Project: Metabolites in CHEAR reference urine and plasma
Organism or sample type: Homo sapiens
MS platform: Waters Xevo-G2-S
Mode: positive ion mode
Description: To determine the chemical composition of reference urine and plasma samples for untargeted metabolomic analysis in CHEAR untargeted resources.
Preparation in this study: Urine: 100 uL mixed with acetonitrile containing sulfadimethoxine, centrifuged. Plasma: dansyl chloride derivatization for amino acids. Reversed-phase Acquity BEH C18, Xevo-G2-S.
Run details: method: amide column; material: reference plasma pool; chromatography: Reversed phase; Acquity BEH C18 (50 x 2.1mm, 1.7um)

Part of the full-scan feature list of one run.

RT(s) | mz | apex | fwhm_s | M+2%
321 | 107.060 | 3.2e2 | 7 | -
321 | 1190.956 | 2.8e2 | 9 | -
322 | 728.956 | 8.8e2 | 11 | -
322 | 417.037 | 7.3e2 | 11 | -
322 | 234.953 | 6.4e2 | 7 | -
322 | 353.116 | 6.1e2 | 10 | -
322 | 693.010 | 4.1e2 | 16 | -
322 | 132.076 | 3.3e2 | 12 | -
322 | 290.023 | 2.8e2 | 17 | -
323 | 789.974 | 1.6e3 | 14 | -
323 | 258.034 | 1.5e3 | 6 | -
323 | 116.053 | 7.8e2 | 35 | -
323 | 648.019 | 7.2e2 | 10 | -
323 | 713.019 | 5.8e2 | 11 | -
323 | 363.034 | 4.9e2 | 6 | -
323 | 908.943 | 4.8e2 | 17 | -
323 | 728.990 | 4.8e2 | 12 | -
323 | 147.116 | 4.8e2 | 16 | -
323 | 348.026 | 4.5e2 | 5 | -
323 | 1136.993 | 4.5e2 | 7 | -
323 | 297.057 | 4.3e2 | 10 | -
323 | 294.093 | 3.4e2 | 7 | -
323 | 1041.030 | 2.9e2 | 14 | -
323 | 138.987 | 2.9e2 | 9 | -
324 | 279.097 | 9.0e2 | 9 | -
324 | 360.964 | 7.1e2 | 14 | -
324 | 147.108 | 7.0e2 | 7 | -
324 | 713.101 | 5.9e2 | 7 | -
324 | 546.396 | 5.8e2 | 7 | -
324 | 363.038 | 5.6e2 | 18 | -
324 | 415.018 | 5.6e2 | 12 | -
324 | 734.979 | 4.9e2 | 7 | -
324 | 425.299 | 4.1e2 | 7 | -
324 | 1177.957 | 3.5e2 | 19 | -
324 | 708.015 | 3.5e2 | 8 | -
324 | 731.973 | 2.7e2 | 9 | -
325 | 118.087 | 9.0e2 | 13 | -
325 | 488.312 | 6.1e2 | 12 | -
325 | 794.002 | 4.5e2 | 19 | -
325 | 138.057 | 4.5e2 | 23 | -
325 | 305.161 | 4.4e2 | 6 | -
325 | 788.003 | 3.3e2 | 6 | -
325 | 713.998 | 3.2e2 | 12 | -
326 | 252.066 | 1.3e3 | 12 | -
326 | 476.307 | 4.7e2 | 14 | -
326 | 501.078 | 3.5e2 | 6 | -
327 | 317.055 | 1.2e3 | 21 | -
327 | 383.980 | 9.1e2 | 14 | -
327 | 279.101 | 8.9e2 | 9 | -
327 | 1156.985 | 3.9e2 | 11 | -
327 | 116.058 | 3.4e2 | 16 | -
327 | 351.037 | 3.1e2 | 11 | -
327 | 105.955 | 3.0e2 | 8 | -
327 | 1157.974 | 2.9e2 | 12 | -
328 | 360.979 | 1.6e3 | 16 | -
328 | 351.003 | 1.4e3 | 9 | -
328 | 258.028 | 9.1e2 | 8 | -
328 | 359.002 | 6.3e2 | 16 | -
328 | 515.096 | 6.2e2 | 12 | -
328 | 294.100 | 5.5e2 | 12 | -
328 | 355.012 | 5.1e2 | 10 | -
328 | 140.006 | 4.6e2 | 7 | -
328 | 1152.023 | 4.2e2 | 19 | -
328 | 626.042 | 3.2e2 | 6 | -
328 | 125.073 | 2.3e2 | 7 | -
329 | 193.933 | 5.6e2 | 5 | -
329 | 465.993 | 5.5e2 | 7 | -
329 | 669.013 | 5.0e2 | 8 | -
329 | 279.081 | 4.6e2 | 10 | -
329 | 130.050 | 4.5e2 | 31 | -
329 | 556.282 | 3.3e2 | 9 | -
329 | 389.974 | 2.9e2 | 13 | -
329 | 384.972 | 2.9e2 | 10 | -
329 | 958.079 | 2.8e2 | 14 | -
330 | 694.017 | 1.6e3 | 8 | -
330 | 443.963 | 9.8e2 | 8 | -
330 | 146.982 | 8.5e2 | 10 | -
330 | 141.961 | 8.3e2 | 14 | -
330 | 291.904 | 6.8e2 | 7 | -
330 | 172.110 | 6.6e2 | 7 | -
330 | 692.030 | 6.5e2 | 12 | -
330 | 718.873 | 6.0e2 | 6 | -
330 | 406.024 | 5.7e2 | 6 | -
330 | 299.051 | 4.5e2 | 10 | -
330 | 692.050 | 3.4e2 | 14 | -
330 | 713.067 | 3.0e2 | 13 | -
331 | 189.156 | 8.6e2 | 9 | -
331 | 388.253 | 6.1e2 | 12 | -
331 | 381.991 | 5.2e2 | 15 | -
331 | 261.132 | 4.8e2 | 23 | -
331 | 343.994 | 4.0e2 | 7 | -
331 | 688.989 | 3.6e2 | 17 | -
331 | 471.108 | 2.9e2 | 11 | -
331 | 108.068 | 2.8e2 | 13 | -
331 | 735.964 | 2.7e2 | 10 | -
332 | 647.055 | 6.5e2 | 6 | -
332 | 353.123 | 6.0e2 | 6 | -
332 | 711.115 | 3.7e2 | 9 | -
332 | 1036.071 | 3.6e2 | 4 | -
332 | 689.019 | 3.2e2 | 9 | -
332 | 353.013 | 3.1e2 | 8 | -
332 | 229.138 | 3.0e2 | 8 | -
333 | 235.095 | 5.0e2 | 10 | -
333 | 546.380 | 3.0e2 | 7 | -
334 | 239.146 | 6.4e2 | 10 | -
334 | 368.006 | 6.3e2 | 8 | -
334 | 174.091 | 4.2e2 | 8 | -
334 | 172.957 | 4.0e2 | 11 | -
334 | 865.125 | 3.9e2 | 7 | -
334 | 195.120 | 2.9e2 | 8 | -
334 | 945.077 | 2.8e2 | 6 | -
335 | 444.011 | 9.5e2 | 10 | -
335 | 789.993 | 8.6e2 | 6 | -
335 | 538.933 | 6.3e2 | 13 | -
335 | 494.938 | 3.6e2 | 13 | -
336 | 668.371 | 1.1e3 | 4 | -
336 | 141.958 | 1.0e3 | 7 | -
336 | 417.038 | 9.2e2 | 7 | -
336 | 158.153 | 3.8e2 | 7 | -
337 | 351.010 | 1.5e3 | 23 | -
337 | 176.122 | 9.8e2 | 3 | -
337 | 846.056 | 5.8e2 | 7 | -
337 | 368.011 | 5.1e2 | 7 | -
337 | 646.985 | 4.3e2 | 9 | -
337 | 668.398 | 3.3e2 | 9 | -
338 | 279.091 | 1.1e3 | 10 | -
338 | 599.028 | 9.2e2 | 9 | -
338 | 153.064 | 7.6e2 | 7 | -
338 | 124.083 | 4.1e2 | 10 | -
338 | 1036.994 | 3.0e2 | 16 | -
339 | 789.038 | 5.4e2 | 10 | -
339 | 109.076 | 4.7e2 | 5 | -
339 | 693.996 | 4.3e2 | 7 | -
339 | 652.973 | 3.8e2 | 6 | -
339 | 944.001 | 3.5e2 | 7 | -
340 | 501.104 | 1.1e3 | 14 | -
340 | 501.057 | 1.1e3 | 13 | -
340 | 178.057 | 6.3e2 | 11 | -
340 | 944.072 | 5.4e2 | 11 | -
340 | 556.276 | 4.7e2 | 13 | -
340 | 111.054 | 4.0e2 | 6 | -
340 | 344.231 | 3.1e2 | 6 | -
340 | 133.063 | 2.9e2 | 10 | -
340 | 678.488 | 2.6e2 | 7 | -
341 | 93.044 | 6.6e2 | 8 | -
341 | 351.027 | 6.2e2 | 19 | -
341 | 502.072 | 5.5e2 | 8 | -
341 | 492.144 | 5.3e2 | 8 | -
341 | 146.979 | 5.2e2 | 5 | -
341 | 846.085 | 4.9e2 | 6 | -
341 | 963.089 | 4.8e2 | 11 | -
341 | 865.171 | 4.1e2 | 5 | -
342 | 599.062 | 1.1e3 | 13 | -
342 | 111.078 | 1.1e3 | 8 | -
342 | 691.044 | 9.6e2 | 4 | -
342 | 95.061 | 7.1e2 | 10 | -
342 | 111.066 | 4.9e2 | 7 | -
342 | 303.016 | 3.2e2 | 6 | -
342 | 140.010 | 2.7e2 | 8 | -
343 | 675.190 | 5.9e2 | 7 | -
343 | 865.085 | 5.3e2 | 10 | -
343 | 83.058 | 4.1e2 | 10 | -
343 | 134.071 | 4.0e2 | 7 | -
343 | 279.103 | 3.3e2 | 11 | -
344 | 618.099 | 1.4e3 | 12 | -
344 | 130.101 | 1.3e3 | 7 | -
344 | 175.004 | 3.3e2 | 7 | -
344 | 139.988 | 2.9e2 | 20 | -
344 | 935.061 | 2.6e2 | 10 | -
345 | 520.148 | 1.4e3 | 12 | -
345 | 447.196 | 1.2e3 | 6 | -
345 | 104.112 | 8.6e2 | 5 | -
345 | 865.153 | 7.0e2 | 12 | -
345 | 138.055 | 4.5e2 | 30 | -
345 | 792.209 | 4.4e2 | 9 | -
345 | 521.108 | 4.1e2 | 14 | -
345 | 242.280 | 2.9e2 | 14 | -
346 | 865.136 | 1.3e3 | 13 | -
347 | 865.116 | 1.2e3 | 14 | -
347 | 764.190 | 9.1e2 | 8 | -
347 | 252.060 | 7.8e2 | 14 | -
347 | 344.012 | 7.4e2 | 7 | -
347 | 542.095 | 6.5e2 | 12 | -
347 | 146.981 | 5.7e2 | 8 | -
347 | 868.141 | 5.2e2 | 6 | -
348 | 141.958 | 1.3e3 | 12 | -
348 | 279.095 | 8.3e2 | 7 | -
348 | 862.149 | 4.3e2 | 8 | -
348 | 936.110 | 4.1e2 | 8 | -
349 | 591.093 | 6.8e2 | 17 | -
349 | 417.032 | 3.8e2 | 5 | -
350 | 837.126 | 1.4e3 | 6 | -
350 | 70.064 | 5.1e2 | 12 | -
350 | 666.221 | 4.9e2 | 7 | -
350 | 103.956 | 4.8e2 | 7 | -
350 | 346.994 | 4.5e2 | 7 | -
350 | 862.185 | 3.4e2 | 5 | -
351 | 1081.212 | 1.0e3 | 10 | -
351 | 737.213 | 5.0e2 | 6 | -
351 | 838.165 | 3.7e2 | 5 | -
352 | 493.119 | 1.5e3 | 13 | -
352 | 590.123 | 1.2e3 | 11 | -
352 | 834.133 | 6.3e2 | 7 | -
352 | 840.138 | 6.3e2 | 9 | -
352 | 835.155 | 5.4e2 | 7 | -
354 | 110.017 | 1.2e3 | 13 | -
354 | 638.223 | 1.0e3 | 8 | -
354 | 489.156 | 8.0e2 | 9 | -
354 | 129.102 | 7.8e2 | 8 | -
354 | 140.013 | 5.7e2 | 9 | -
354 | 838.149 | 4.6e2 | 8 | -
354 | 593.088 | 3.9e2 | 8 | -
354 | 360.968 | 3.7e2 | 6 | -
354 | 1179.164 | 3.7e2 | 10 | -
354 | 124.089 | 3.5e2 | 9 | -
354 | 965.131 | 2.9e2 | 9 | -
355 | 736.230 | 7.2e2 | 8 | -
355 | 834.166 | 7.2e2 | 12 | -
355 | 638.188 | 5.8e2 | 7 | -
355 | 612.057 | 5.2e2 | 13 | -
355 | 859.099 | 4.5e2 | 7 | -
355 | 1082.181 | 3.7e2 | 6 | -
356 | 115.086 | 1.0e3 | 12 | -
356 | 391.186 | 1.0e3 | 10 | -
356 | 840.113 | 4.9e2 | 12 | -
356 | 736.139 | 4.8e2 | 5 | -
356 | 834.198 | 2.8e2 | 7 | -
357 | 935.107 | 9.7e2 | 12 | -
357 | 837.081 | 8.8e2 | 12 | -
357 | 274.047 | 6.2e2 | 6 | -
357 | 130.050 | 3.4e2 | 13 | -
357 | 146.985 | 3.0e2 | 6 | -
358 | 837.119 | 1.5e3 | 6 | -
358 | 935.088 | 8.0e2 | 13 | -
358 | 842.126 | 7.3e2 | 9 | -
358 | 722.167 | 7.3e2 | 8 | -
358 | 141.963 | 7.1e2 | 6 | -
358 | 647.038 | 5.5e2 | 11 | -
358 | 1067.185 | 5.4e2 | 7 | -
358 | 820.156 | 4.1e2 | 6 | -
358 | 490.121 | 4.1e2 | 12 | -
359 | 733.329 | 7.4e2 | 9 | -
359 | 351.019 | 7.0e2 | 9 | -
359 | 576.049 | 6.5e2 | 14 | -
359 | 132.074 | 4.7e2 | 13 | -
359 | 823.104 | 4.6e2 | 16 | -
359 | 478.131 | 4.5e2 | 8 | -
360 | 576.077 | 1.4e3 | 10 | -
360 | 358.998 | 6.6e2 | 7 | -
360 | 279.083 | 6.3e2 | 8 | -
360 | 303.023 | 5.7e2 | 8 | -
360 | 792.009 | 4.4e2 | 8 | -
360 | 239.146 | 4.3e2 | 20 | -
360 | 229.145 | 3.2e2 | 19 | -
361 | 417.039 | 8.4e2 | 5 | -
361 | 234.943 | 6.4e2 | 21 | -
361 | 921.073 | 5.5e2 | 13 | -
361 | 733.852 | 4.2e2 | 9 | -
361 | 708.022 | 3.1e2 | 7 | -
361 | 458.299 | 2.8e2 | 9 | -
362 | 415.042 | 1.4e3 | 15 | -
362 | 175.014 | 6.7e2 | 21 | -
362 | 417.051 | 4.9e2 | 21 | -
362 | 935.138 | 3.1e2 | 8 | -
362 | 417.017 | 3.0e2 | 8 | -
362 | 193.930 | 2.7e2 | 10 | -
363 | 227.115 | 1.1e3 | 8 | -
363 | 146.979 | 7.8e2 | 7 | -
363 | 169.058 | 4.2e2 | 16 | -
363 | 388.264 | 3.9e2 | 8 | -
363 | 728.962 | 3.8e2 | 7 | -
363 | 141.951 | 3.3e2 | 7 | -
363 | 407.041 | 3.1e2 | 11 | -
364 | 712.999 | 5.1e2 | 10 | -
364 | 444.972 | 3.4e2 | 8 | -
364 | 1156.998 | 3.2e2 | 16 | -
365 | 351.012 | 9.7e2 | 7 | -
365 | 294.101 | 9.6e2 | 8 | -
365 | 116.052 | 6.6e2 | 9 | -
365 | 646.992 | 6.1e2 | 18 | -
365 | 405.946 | 5.2e2 | 24 | -
365 | 634.472 | 5.2e2 | 8 | -
365 | 169.063 | 4.2e2 | 6 | -
365 | 541.963 | 3.4e2 | 11 | -
365 | 722.486 | 2.3e2 | 10 | -
366 | 234.950 | 8.9e2 | 7 | -
366 | 367.974 | 7.0e2 | 8 | -
366 | 713.017 | 6.4e2 | 8 | -
366 | 1155.930 | 5.1e2 | 8 | -
366 | 805.971 | 4.3e2 | 9 | -
366 | 1037.011 | 2.3e2 | 9 | -
367 | 458.270 | 1.5e3 | 13 | -
367 | 279.096 | 1.3e3 | 12 | -
367 | 415.027 | 8.9e2 | 7 | -
367 | 324.005 | 6.7e2 | 10 | -
367 | 806.001 | 5.5e2 | 26 | -
367 | 355.007 | 5.3e2 | 6 | -
367 | 696.002 | 4.5e2 | 10 | -
367 | 810.951 | 4.5e2 | 18 | -
367 | 546.406 | 4.3e2 | 7 | -
367 | 648.021 | 4.2e2 | 9 | -
367 | 103.956 | 4.0e2 | 8 | -
367 | 317.071 | 3.1e2 | 9 | -
367 | 1036.024 | 3.1e2 | 12 | -
367 | 646.978 | 2.0e2 | 9 | -
368 | 465.971 | 1.2e3 | 6 | -
368 | 224.125 | 9.0e2 | 14 | -
368 | 291.903 | 8.3e2 | 7 | -
368 | 363.033 | 5.0e2 | 8 | -
368 | 458.249 | 4.8e2 | 11 | -
368 | 139.986 | 4.6e2 | 13 | -
368 | 494.936 | 3.9e2 | 9 | -
368 | 162.113 | 3.8e2 | 28 | -
368 | 476.303 | 3.6e2 | 16 | -
368 | 461.020 | 2.5e2 | 10 | -
369 | 229.645 | 7.4e2 | 12 | -
369 | 711.099 | 7.1e2 | 14 | -
369 | 147.113 | 6.6e2 | 5 | -
369 | 459.279 | 6.6e2 | 11 | -
369 | 144.989 | 5.0e2 | 5 | -
369 | 103.953 | 4.6e2 | 21 | -
369 | 348.004 | 4.6e2 | 12 | -
369 | 171.147 | 4.4e2 | 17 | -
369 | 806.042 | 4.2e2 | 8 | -
369 | 492.136 | 3.7e2 | 6 | -
369 | 182.959 | 3.6e2 | 9 | -
369 | 133.066 | 3.2e2 | 24 | -
369 | 563.951 | 2.5e2 | 7 | -
370 | 344.225 | 6.2e2 | 14 | -
370 | 810.978 | 6.0e2 | 18 | -
370 | 131.165 | 5.5e2 | 6 | -
370 | 353.135 | 4.3e2 | 4 | -
370 | 634.448 | 4.0e2 | 10 | -
370 | 538.945 | 4.0e2 | 7 | -
370 | 734.977 | 3.8e2 | 17 | -
370 | 409.191 | 3.6e2 | 22 | -
370 | 174.088 | 3.5e2 | 16 | -
370 | 283.183 | 3.0e2 | 7 | -
370 | 388.273 | 2.5e2 | 5 | -
370 | 299.058 | 2.2e2 | 5 | -
371 | 144.979 | 1.2e3 | 5 | -
371 | 234.960 | 6.4e2 | 28 | -
371 | 138.058 | 5.6e2 | 12 | -
371 | 458.290 | 5.5e2 | 5 | -
371 | 229.637 | 4.5e2 | 6 | -
371 | 158.002 | 4.4e2 | 6 | -
371 | 648.001 | 3.3e2 | 17 | -
371 | 769.164 | 3.2e2 | 7 | -
371 | 363.021 | 3.0e2 | 5 | -
371 | 750.990 | 2.6e2 | 5 | -
371 | 458.352 | 1.7e2 | 7 | -
372 | 406.040 | 1.5e3 | 20 | -
372 | 415.062 | 7.3e2 | 13 | -
372 | 590.084 | 6.7e2 | 10 | -
372 | 193.930 | 4.8e2 | 6 | -
372 | 1135.001 | 3.2e2 | 10 | -
372 | 132.076 | 2.9e2 | 7 | -
373 | 252.073 | 1.4e3 | 12 | -
373 | 769.330 | 1.3e3 | 7 | -
373 | 788.948 | 1.0e3 | 10 | -
373 | 789.040 | 8.0e2 | 6 | -
373 | 146.979 | 7.2e2 | 32 | -
373 | 234.944 | 6.9e2 | 13 | -
373 | 941.871 | 6.7e2 | 7 | -
373 | 351.004 | 6.3e2 | 10 | -
373 | 432.279 | 5.7e2 | 19 | -
373 | 461.006 | 5.0e2 | 6 | -
373 | 102.033 | 5.0e2 | 8 | -
373 | 576.077 | 3.8e2 | 12 | -
373 | 130.047 | 3.7e2 | 6 | -
373 | 779.874 | 3.1e2 | 5 | -
374 | 465.963 | 1.6e3 | 14 | -
374 | 768.884 | 1.5e3 | 6 | -
374 | 941.838 | 5.5e2 | 5 | -
374 | 1155.983 | 4.4e2 | 16 | -
374 | 713.063 | 3.6e2 | 7 | -
374 | 280.096 | 3.3e2 | 10 | -
374 | 546.380 | 3.2e2 | 16 | -
374 | 252.051 | 3.2e2 | 14 | -
374 | 371.000 | 2.9e2 | 13 | -
374 | 708.055 | 2.8e2 | 5 | -
374 | 359.988 | 2.8e2 | 11 | -
375 | 712.990 | 1.0e3 | 20 | -
375 | 303.019 | 9.2e2 | 7 | -
375 | 647.003 | 8.5e2 | 17 | -
375 | 691.048 | 7.6e2 | 17 | -
375 | 360.990 | 6.3e2 | 13 | -
375 | 908.953 | 5.0e2 | 7 | -
375 | 327.203 | 4.9e2 | 27 | -
375 | 242.280 | 4.2e2 | 10 | -
375 | 648.035 | 4.1e2 | 11 | -
375 | 1156.009 | 3.8e2 | 16 | -
375 | 678.458 | 2.9e2 | 9 | -
375 | 886.943 | 1.9e2 | 12 | -
376 | 344.015 | 1.5e3 | 27 | -
376 | 443.962 | 1.1e3 | 7 | -
376 | 810.997 | 7.4e2 | 6 | -
376 | 908.932 | 4.8e2 | 7 | -
376 | 498.393 | 4.5e2 | 7 | -
376 | 195.124 | 3.8e2 | 11 | -
